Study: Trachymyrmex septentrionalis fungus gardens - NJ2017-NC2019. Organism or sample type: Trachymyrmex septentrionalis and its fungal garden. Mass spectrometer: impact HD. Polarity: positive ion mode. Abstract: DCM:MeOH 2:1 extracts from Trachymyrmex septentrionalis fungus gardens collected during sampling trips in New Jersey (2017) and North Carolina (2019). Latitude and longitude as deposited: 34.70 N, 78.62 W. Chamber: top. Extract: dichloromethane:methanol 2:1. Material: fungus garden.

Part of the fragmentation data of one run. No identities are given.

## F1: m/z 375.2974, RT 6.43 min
69.0385:97 95.0558:87 155.0635:105 157.0785:532 181.0801:93 183.0956:125 194.0930:137 195.0986:289 196.1065:103 197.1149:105 207.1000:213 208.1057:225 209.1147:349 210.1222:147 211.1310:144 221.1155:191 222.1228:134 223.1318:297 225.1445:97 233.1179:107 234.1237:176 235.1321:536 236.1364:156 249.1486:752 250.1572:819 251.1646:560 263.1639:76 375.2966:999

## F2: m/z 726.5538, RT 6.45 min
95.0564:165 98.0327:110 109.0738:170 131.0614:132 133.0765:165 145.0780:273 147.0935:94 159.0955:210 184.0541:108 191.1611:103 193.1756:90 231.1953:108 245.2111:246 257.2144:456 259.1537:245 272.2447:175 274.2411:999 275.2238:651 276.2256:167 292.2514:310 336.2807:93 528.4743:393 529.4816:105 530.4936:105 546.4872:450 547.4896:189 723.4591:90 724.5413:102

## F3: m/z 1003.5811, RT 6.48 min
184.0556:66 255.0687:61 259.1558:426 260.1617:102 399.2105:81 515.2559:127 529.2742:145 677.3706:93 692.3704:68 693.3578:79 694.3707:186 695.3791:73 733.4267:97 734.4316:96 935.5638:87 937.5856:315 938.5928:283 939.5972:136 952.5775:68 968.5596:116 969.5681:100 970.5837:750 971.5861:472 972.5865:171 973.5878:72 1001.5654:156 1001.6537:84 1003.5782:999

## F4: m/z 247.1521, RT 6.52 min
107.0345:127 124.0615:999 125.0632:48 148.0654:218 165.0901:107

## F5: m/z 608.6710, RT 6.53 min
109.0754:31 145.0057:138 173.1091:30 177.0351:622 178.0383:96 284.9955:33 296.3201:236 297.3246:70 352.3880:151 353.3954:73 355.0572:47 356.3843:31 394.3410:30 411.3585:42 460.2247:75 461.2329:61 473.2276:49 507.3654:34 547.2701:538 548.2689:184 575.2659:41 579.3038:43 590.6584:72 591.6690:38 605.4301:36 606.4671:35 606.6856:30 608.6708:999

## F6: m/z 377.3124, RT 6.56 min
95.0555:64 107.0572:132 109.0752:54 121.0741:55 129.0441:61 141.0446:48 142.0546:91 149.1088:129 155.0638:49 157.0795:999 158.0822:166 159.0954:624 160.0982:99 171.0958:147 183.0968:76 195.0981:70 197.1147:97 199.1295:51 209.1136:55 235.1311:52 237.1495:56 249.1483:48 250.1586:61 251.1652:113 252.1705:89 253.1802:65 375.2933:73 377.3123:779

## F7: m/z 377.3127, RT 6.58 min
93.0405:55 95.0572:54 107.0568:88 135.0937:82 142.0555:86 147.0937:43 149.1104:144 157.0792:999 158.0836:168 159.0951:669 160.0998:69 171.0954:120 183.0960:61 184.1130:53 185.1127:70 195.0992:54 197.1136:100 209.1145:45 210.1165:70 211.1310:57 235.1302:58 237.1486:71 249.1457:54 250.1534:85 251.1649:115 252.1693:92 253.1794:70 377.3130:677

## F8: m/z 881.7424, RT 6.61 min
119.0587:63 441.3675:999 442.3721:345 443.3750:66 451.3124:120 452.3176:40 515.2413:23 575.2670:50 649.2101:28 689.2450:40 690.2461:23 767.2941:67 768.3049:23 807.3287:47 808.3300:23

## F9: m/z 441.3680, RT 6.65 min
95.0563:35 107.0581:31 109.0741:42 119.0595:29 121.0747:50 123.0909:41 133.0768:32 135.0562:24 135.0926:78 137.1082:34 147.0932:27 149.0730:87 149.1099:42 161.1102:30 175.1278:31 177.1437:43 189.1449:64 191.1603:56 205.1777:22 215.1627:34 233.1744:61 235.1538:60 269.2137:22 287.2246:155 288.2292:41 423.3553:39 439.3518:117 441.3678:999

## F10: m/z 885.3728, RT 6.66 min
91.0249:76 119.0592:636 377.0469:77 441.3674:487 442.3707:255 443.3724:51 455.0945:104 473.2253:45 495.1337:71 515.2397:184 516.2457:59 571.1614:92 575.2637:636 576.2678:152 649.2137:331 650.2188:120 689.2446:299 690.2485:111 729.2783:83 767.2917:598 768.2982:277 769.2988:95 807.3260:455 808.3304:156 809.3280:54 869.5622:65 883.5732:59 885.3717:999

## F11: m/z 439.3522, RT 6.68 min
95.0558:54 107.0578:26 109.0734:47 121.0751:58 123.0909:37 133.0771:34 135.0929:44 137.1093:42 147.0934:30 149.0737:79 149.1102:29 161.1107:38 163.0912:34 173.1139:29 175.1277:36 177.1071:29 177.1442:31 189.1445:39 191.1616:33 205.1401:31 207.1566:27 215.1627:30 233.1374:42 233.1751:76 287.2252:91 301.2045:42 437.1880:32 439.3518:999

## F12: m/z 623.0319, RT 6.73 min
125.9663:44 269.9235:49 287.9360:39 289.9317:61 331.9441:116 333.9404:44 351.9507:76 353.9472:48 393.9634:224 413.9717:129 415.9657:129 455.9828:202 457.9790:50 475.9897:200 477.9861:367 478.9828:36 540.0037:914 541.0054:106 558.0150:309 559.0157:38 623.0321:999

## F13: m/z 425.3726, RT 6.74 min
95.0562:587 107.0583:458 109.0736:885 119.0589:253 121.0751:681 123.0919:515 133.0773:610 135.0926:999 137.1092:418 145.0795:235 147.0934:574 149.1095:479 159.0946:292 161.1104:481 163.1273:300 175.1285:530 177.1445:218 189.1461:487 191.1607:212 203.1602:427 205.1761:431 215.1598:361 217.1780:225 243.1948:244 245.2131:296 311.2647:230 423.3539:287 425.3752:303

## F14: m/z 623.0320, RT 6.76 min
269.9246:50 289.9307:64 290.9151:42 291.9273:38 329.9481:39 331.9435:118 333.9394:43 351.9499:92 353.9464:44 373.9589:39 393.9636:195 395.9562:39 413.9716:138 415.9667:141 455.9842:197 457.9806:61 475.9895:185 477.9863:345 540.0040:937 541.0046:91 558.0165:287 620.7070:41 623.0317:999

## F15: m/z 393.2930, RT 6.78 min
69.0376:32 81.0385:56 83.0531:59 95.0550:105 105.0406:59 107.0574:51 109.0734:62 123.0920:33 131.0618:32 133.0777:53 145.0767:169 147.0952:68 149.0011:999 150.0052:133 157.0788:61 159.0935:69 167.0136:46 173.1133:30 185.1141:54 195.1012:50 211.1295:38 227.1288:53 239.1253:42 281.1701:36 375.2977:34 391.1933:36 391.2943:69 393.2906:355

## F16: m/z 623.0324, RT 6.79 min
125.9659:44 269.9237:39 287.9352:42 289.9322:58 290.9139:37 311.9364:44 329.9477:41 331.9439:114 351.9517:79 353.9457:44 373.9561:47 393.9641:218 413.9713:125 415.9664:120 455.9822:179 457.9790:65 475.9891:214 477.9848:333 478.9845:40 540.0040:887 541.0067:94 558.0156:305 620.7047:39 623.0315:999

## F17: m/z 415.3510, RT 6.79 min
81.0382:50 95.0569:98 107.0578:58 109.0740:110 119.0594:121 121.0760:50 131.0627:64 133.0775:66 135.0922:99 145.0771:95 147.0945:57 157.0799:68 159.0946:135 161.1104:62 163.0903:62 171.0955:48 173.1134:64 175.0919:149 185.1124:53 187.1285:47 213.1489:90 253.1779:48 379.3316:92 397.3421:248 398.3450:77 413.2827:49 413.3908:53 415.3499:999

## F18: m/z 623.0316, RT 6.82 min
289.9314:53 290.9151:46 331.9443:94 351.9504:77 353.9473:43 393.9646:205 413.9715:115 415.9666:120 455.9829:171 457.9774:50 475.9905:195 477.9854:347 540.0044:921 541.0047:98 558.0151:283 620.7057:48 623.0316:999

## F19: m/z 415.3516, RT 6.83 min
81.0378:110 95.0564:219 107.0578:107 109.0728:111 119.0592:111 121.0755:84 123.0910:73 131.0609:89 133.0771:107 135.0919:141 145.0792:127 147.0937:126 157.0784:129 159.0949:303 161.1116:141 163.0903:89 173.1123:111 175.0916:197 185.1136:107 199.1296:89 201.1476:76 213.1472:123 253.1833:91 379.3259:143 395.3578:107 397.3390:257 398.3410:87 415.3513:999

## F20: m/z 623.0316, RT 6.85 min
289.9308:46 331.9444:83 351.9514:55 353.9470:41 393.9639:147 395.9585:35 413.9699:114 415.9654:133 455.9824:148 457.9778:54 475.9903:173 477.9864:304 478.9849:44 540.0037:846 541.0056:83 558.0144:265 623.0318:999

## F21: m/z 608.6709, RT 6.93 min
93.0396:7 95.0554:10 109.0723:12 125.0679:7 163.0561:8 215.1265:35 293.1249:8 296.3207:187 297.3222:40 300.3130:9 301.3211:8 313.2656:16 324.3524:15 339.1854:8 352.3854:174 353.3914:53 355.0603:11 356.3804:11 590.6633:45 591.6631:31 592.6777:7 605.4386:22 606.3937:14 606.4401:12 606.4694:14 606.6472:8 606.6978:10 608.6700:999

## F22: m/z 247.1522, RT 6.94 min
107.0346:70 124.0612:999 125.0631:45 148.0638:190 149.0685:35 165.0935:131

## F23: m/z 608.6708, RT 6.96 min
133.0783:9 161.1090:8 163.0912:13 175.1258:8 215.1274:37 216.1305:8 284.9955:10 290.2311:8 296.2565:9 296.3205:219 297.3217:31 300.3184:23 338.3692:8 352.3861:187 353.3880:51 356.0630:11 356.3752:22 357.3843:9 423.3564:8 435.3119:10 590.6615:105 591.6632:38 592.6565:9 605.4277:10 606.4388:22 606.6498:12 606.6786:14 608.6708:999

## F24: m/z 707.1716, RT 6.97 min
149.0207:51 184.0548:284 185.0550:45 223.0459:77 224.0475:116 225.0270:54 225.0409:60 285.0049:61 286.0018:64 299.0461:81 300.0511:47 301.0482:72 302.0559:42 355.0558:78 356.0684:83 357.0610:230 358.0546:40 360.0193:58 361.0135:70 362.0201:51 371.0907:52 373.0889:82 411.3551:47 430.0848:40 431.0820:46 703.5729:37 705.5035:106 707.1708:999

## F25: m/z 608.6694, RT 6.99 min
95.0584:10 111.0558:10 121.0738:10 197.0609:9 215.1253:72 277.2016:10 285.1341:11 295.2173:12 296.3186:181 297.3260:36 300.3180:12 313.2661:21 324.3537:11 338.3688:16 352.3853:190 353.3897:48 355.0595:9 356.3800:13 423.3555:11 469.3642:16 590.6654:70 591.6660:41 605.4316:18 605.4812:10 606.4679:17 606.6512:9 606.6816:11 608.6694:999

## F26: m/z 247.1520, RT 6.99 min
83.0299:81 107.0328:47 124.0614:999 125.0620:82 148.0641:353 165.0920:118

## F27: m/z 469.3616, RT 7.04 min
135.0911:25 215.0858:51 237.0904:25 279.1408:27 427.2922:23 466.3747:26 466.4383:36 467.3475:40 469.3600:999

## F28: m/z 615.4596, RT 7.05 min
105.0415:27 135.0938:29 148.0448:22 149.1106:35 253.1857:25 269.1768:26 317.1981:256 318.2008:76 319.2119:38 321.2308:750 322.2329:231 323.2386:26 411.3567:28 417.3298:30 423.3554:43 424.3628:106 425.3621:42 478.0014:25 613.4351:68 613.4854:58 615.4602:999

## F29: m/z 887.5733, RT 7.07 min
473.2318:47 487.2458:21 515.2435:150 516.2453:52 517.2509:21 547.2668:46 575.2646:567 576.2668:200 577.2660:41 825.5366:24 827.5508:31 869.5671:29 870.5720:40 885.5568:999 887.5703:543

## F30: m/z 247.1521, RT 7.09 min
83.0292:42 107.0321:45 124.0614:999 125.0637:49 148.0655:217 165.0921:127 189.0937:36

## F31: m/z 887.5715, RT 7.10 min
437.1895:27 459.2115:26 487.2430:20 515.2405:134 516.2470:69 547.2732:48 548.2670:28 575.2632:434 576.2654:209 577.2718:46 825.5334:47 827.5473:25 869.5685:48 870.5664:23 885.5577:999 887.5691:498

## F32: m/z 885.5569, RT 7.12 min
437.1841:16 459.2166:19 473.2284:28 474.2296:14 487.2465:34 515.2418:127 516.2449:46 547.2673:49 548.2697:12 575.2646:458 576.2686:146 577.2740:16 593.2775:17 594.2750:11 825.5436:32 826.5412:25 827.5518:25 828.5464:12 869.5665:50 870.5619:22 881.6085:10 882.6034:21 883.6179:12 883.6966:10 885.5571:999

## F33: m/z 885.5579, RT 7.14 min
437.1882:10 459.2107:18 473.2311:23 474.2358:12 487.2433:16 488.2470:7 515.2436:105 516.2472:16 533.2534:13 543.2429:8 547.2736:39 548.2844:11 575.2649:333 576.2681:122 577.2606:9 578.2650:8 592.2693:9 594.2779:11 825.5354:48 826.5420:13 827.5546:19 828.5398:10 869.5623:25 870.5605:16 882.6056:10 883.6180:17 883.6852:10 885.5574:999

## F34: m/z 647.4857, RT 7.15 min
95.0557:35 121.0761:24 137.0330:28 165.0675:26 177.0340:139 207.0876:30 221.0976:31 223.0829:27 247.1165:24 275.1473:30 313.2641:48 319.1390:39 331.2187:44 335.2103:137 336.2106:40 389.2212:35 391.2377:65 403.2360:32 420.3027:30 478.3458:29 504.3680:40 515.3305:103 516.3241:28 627.4600:42 644.4531:46 645.4109:42 645.4709:243 647.4866:999

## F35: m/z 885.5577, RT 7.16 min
183.1147:8 459.2130:15 460.2149:12 473.2306:20 487.2493:10 491.3805:12 515.2399:70 516.2455:29 517.2481:8 531.2648:9 533.2590:7 547.2655:30 575.2633:260 576.2644:91 577.2710:29 592.2635:7 593.2820:9 594.2790:9 722.6268:9 825.5413:30 826.5420:16 827.5470:17 869.5651:23 870.5914:8 882.6130:14 883.5981:15 883.6456:15 885.5573:999

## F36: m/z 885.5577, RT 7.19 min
184.0530:9 267.1099:12 459.2143:12 474.2237:9 487.2472:9 515.2393:93 516.2456:13 533.2516:23 543.2356:9 547.2669:39 575.2661:253 576.2676:93 577.2665:11 592.2654:20 593.2797:25 594.2815:12 722.6127:10 729.5000:8 755.4769:8 825.5370:26 826.5350:20 827.5457:40 869.5580:26 870.5627:11 882.5464:9 882.6039:10 883.6216:24 885.5570:999

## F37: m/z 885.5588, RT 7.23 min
277.2086:11 437.1895:9 473.2314:15 515.2451:60 516.2477:14 533.2507:13 547.2705:23 573.3779:9 575.2620:177 576.2675:54 592.2609:11 593.2763:28 607.2473:10 722.6226:26 825.5299:40 826.5358:16 827.5506:26 828.5524:19 869.5697:12 882.5337:16 882.6450:21 883.6028:21 885.5562:999

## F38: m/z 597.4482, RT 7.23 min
123.0917:24 311.2817:35 312.3145:50 319.2192:16 411.3538:24 412.3722:19 443.3408:34 487.3716:51 488.3724:42 497.2715:30 498.2766:24 554.4370:25 560.4280:17 582.4623:19 594.2893:25 594.4576:32 594.5915:18 594.6797:116 595.2874:24 595.3666:23 595.4441:41 595.5878:18 595.6578:20 597.4478:999

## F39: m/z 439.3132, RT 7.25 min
123.0893:74 135.0933:71 159.0924:47 172.9998:999 173.1120:42 174.0068:49 217.1754:46 437.1909:418 439.3167:105

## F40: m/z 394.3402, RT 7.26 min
95.0564:11 117.0426:8 121.0727:8 123.0907:14 134.0723:119 145.0792:10 148.9997:9 159.0942:24 237.1468:9 252.1602:8 268.1729:15 322.2419:32 323.2514:43 324.2478:9 352.3874:8 394.3403:999

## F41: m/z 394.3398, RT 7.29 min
81.0395:14 105.0427:14 106.0382:13 133.0696:12 134.0718:114 135.0753:24 145.0771:18 157.0775:15 159.0941:28 187.1291:18 200.1319:14 268.1694:72 322.2440:28 323.2480:35 394.3405:999

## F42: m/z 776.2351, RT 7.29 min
73.0142:93 149.0223:103 167.0374:71 184.0540:122 223.0473:318 225.0260:131 266.9859:82 281.0386:131 284.9964:192 285.9982:75 297.0708:117 299.0504:467 300.0506:184 301.0490:80 341.0103:126 355.0614:999 356.0621:383 357.0579:210 359.0201:354 360.0200:130 361.0204:127 371.0935:405 372.0928:90 429.0852:229 431.0857:74 445.1147:86 446.1134:68 722.6404:65

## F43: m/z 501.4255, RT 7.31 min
109.0726:25 123.0167:23 243.1216:14 283.2486:18 430.3267:11 430.3650:15 499.3865:31 501.4235:999

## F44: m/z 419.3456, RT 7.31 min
105.0399:42 114.0998:29 125.0345:50 141.0315:31 153.0322:999 154.0364:100 155.0391:24 419.3456:138

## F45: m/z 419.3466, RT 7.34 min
81.0384:32 125.0332:59 141.0317:57 149.1090:45 153.0320:999 154.0359:142 161.1095:29 191.1644:27 321.1331:42 417.2582:27 419.3463:145

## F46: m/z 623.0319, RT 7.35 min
269.9259:37 287.9357:41 289.9314:66 290.9171:42 331.9441:106 351.9516:66 353.9470:39 393.9642:220 395.9618:45 413.9712:134 415.9662:124 455.9827:153 457.9791:68 475.9898:197 477.9860:359 478.9874:38 540.0042:887 541.0060:129 558.0161:279 620.7104:69 623.0321:999

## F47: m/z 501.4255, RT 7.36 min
93.0405:39 215.0884:59 243.1185:103 430.3337:72 498.4258:41 499.3727:155 501.4247:999

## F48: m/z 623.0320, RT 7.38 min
125.9659:35 269.9247:47 287.9357:38 289.9327:71 290.9164:37 291.9279:36 309.9391:36 329.9484:37 331.9444:95 333.9394:36 351.9519:79 353.9486:47 373.9566:39 393.9635:211 413.9713:118 415.9659:122 455.9825:178 457.9778:71 475.9897:200 477.9853:341 540.0045:903 541.0090:100 558.0151:280 559.0188:38 620.7096:79 623.0320:999

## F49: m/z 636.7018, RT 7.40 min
123.0163:19 167.0881:17 179.0482:17 324.3538:160 325.3561:67 328.3525:27 352.3871:171 353.3864:67 381.1994:19 618.6936:60 619.6908:28 633.4594:33 634.4489:26 634.5205:44 634.7148:19 636.7016:999

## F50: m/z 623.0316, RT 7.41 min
289.9312:57 291.9251:41 331.9453:94 333.9399:39 351.9502:71 353.9470:44 393.9638:185 413.9705:126 415.9672:129 455.9830:164 457.9775:64 475.9895:207 477.9854:337 540.0038:842 541.0084:87 558.0143:293 620.7067:86 621.4471:56 623.0314:999

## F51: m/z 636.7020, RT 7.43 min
207.1176:20 209.1191:25 236.1137:22 237.0933:18 263.1485:26 296.3143:24 324.3529:204 325.3588:31 328.3511:32 352.3831:124 353.3915:57 429.3242:23 618.6922:96 619.7010:36 633.4752:40 633.5527:24 634.1511:21 634.4615:35 636.7022:999
